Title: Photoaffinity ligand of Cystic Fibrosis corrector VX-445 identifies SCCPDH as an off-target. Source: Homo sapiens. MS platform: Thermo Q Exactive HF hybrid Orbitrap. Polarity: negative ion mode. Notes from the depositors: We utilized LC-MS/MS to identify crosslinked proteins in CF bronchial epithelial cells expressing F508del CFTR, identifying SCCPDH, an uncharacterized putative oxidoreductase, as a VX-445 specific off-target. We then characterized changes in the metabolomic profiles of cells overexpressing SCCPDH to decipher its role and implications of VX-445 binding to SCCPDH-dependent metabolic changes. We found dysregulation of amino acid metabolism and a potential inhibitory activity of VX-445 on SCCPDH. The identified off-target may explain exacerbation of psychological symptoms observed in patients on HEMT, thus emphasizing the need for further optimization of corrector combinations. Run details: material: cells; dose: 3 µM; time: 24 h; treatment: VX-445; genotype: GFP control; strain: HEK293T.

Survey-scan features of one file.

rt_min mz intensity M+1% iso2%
1.33 215.129 6.1e4 - -
1.33 113.060 5.8e4 - -
1.33 333.119 4.8e4 - -
1.33 213.113 3.3e4 - -
1.33 309.153 2.6e4 - -
1.33 245.139 2.3e4 - -
1.33 387.166 2.2e4 - -
1.33 199.097 1.0e5 - -
1.33 187.133 3.6e4 - -
1.33 128.996 3.2e4 - -
1.33 154.992 3.2e4 - -
1.34 127.039 4.2e4 - -
1.34 347.171 3.6e4 - -
1.34 393.177 3.3e4 - -
1.34 197.003 2.4e4 - -
1.34 107.025 2.3e4 - -
1.34 213.015 8.4e4 - -
1.34 172.991 8.2e4 - -
1.34 227.092 5.2e4 - -
1.34 155.107 4.1e4 - -
1.34 379.161 3.2e4 - -
1.34 286.996 3.1e4 - -
1.34 301.012 3.0e4 - -
1.34 303.007 2.7e4 - -
1.34 479.033 2.5e4 - -
1.34 271.001 2.3e4 - -
1.34 551.033 2.3e4 - -
1.34 365.182 2.3e4 - -
1.34 207.005 2.2e4 - -
1.35 345.156 1.3e5 - -
1.35 87.009 7.1e4 - -
1.35 319.002 4.4e4 - -
1.35 271.155 2.3e4 - -
1.35 254.990 2.3e4 - -
1.35 395.014 2.2e4 - -
1.35 155.071 7.1e4 - -
1.35 173.118 6.8e4 - -
1.35 305.124 4.4e4 - -
1.35 271.119 4.3e4 - -
1.35 257.139 4.0e4 - -
1.35 157.086 3.2e4 - -
1.35 407.192 7.6e4 - -
1.35 493.229 6.2e4 21 -
1.35 170.987 5.9e4 - -
1.35 481.229 4.2e4 - -
1.35 421.208 3.1e4 - -
1.35 285.134 2.5e4 - -
1.35 305.161 2.2e4 - -
1.36 241.108 1.1e5 15 -
1.36 317.124 1.1e5 - -
1.36 419.192 1.0e5 26 -
1.36 333.156 9.0e4 - -
1.36 162.982 3.4e4 - -
1.36 346.159 2.4e4 - -
1.36 201.113 1.1e5 - -
1.36 185.081 7.4e4 - -
1.36 273.135 6.8e4 19 -
1.36 465.234 4.2e4 - -
1.36 363.166 3.3e4 - -
1.36 567.267 3.3e4 - -
1.36 212.998 2.7e4 - -
1.36 262.995 2.4e4 - -
1.36 236.999 2.3e4 - -
1.36 348.993 2.2e4 - -
1.37 289.129 9.3e4 - -
1.37 317.161 8.4e4 18 -
1.37 391.198 7.1e4 - -
1.37 555.266 2.2e4 - -
1.37 228.160 1.3e5 15 -
1.37 152.996 4.7e4 - -
1.37 433.011 4.3e4 - -
1.37 108.045 3.6e4 - -
1.37 257.005 2.7e4 - -
1.37 539.272 2.3e4 - -
1.38 135.970 6.6e4 - -
1.38 239.129 2.7e4 - -
1.39 106.041 2.1e5 - -
1.39 159.102 3.1e4 - -
1.39 331.140 4.2e4 - -
1.39 169.086 2.3e4 - -
1.40 236.096 1.1e5 - -
1.40 321.018 2.6e4 - -
1.41 214.145 8.1e4 - -
1.41 287.114 3.8e4 - -
1.42 180.878 4.3e4 - -
1.42 178.880 1.3e5 - -
1.42 172.982 2.2e4 - -
1.43 740.548 2.1e5 39 11
1.43 173.081 1.4e5 - -
1.43 106.041 1.3e5 - -
1.43 170.985 5.7e4 - -
1.43 180.878 5.2e4 - -
1.43 331.002 2.4e4 - -
1.43 213.963 2.2e4 - -
1.44 215.092 7.3e4 - -
1.44 255.088 4.0e4 - -
1.44 747.519 3.1e4 - -
1.44 142.992 3.0e4 - -
1.44 519.026 2.7e4 - -
1.44 160.062 2.6e4 - -
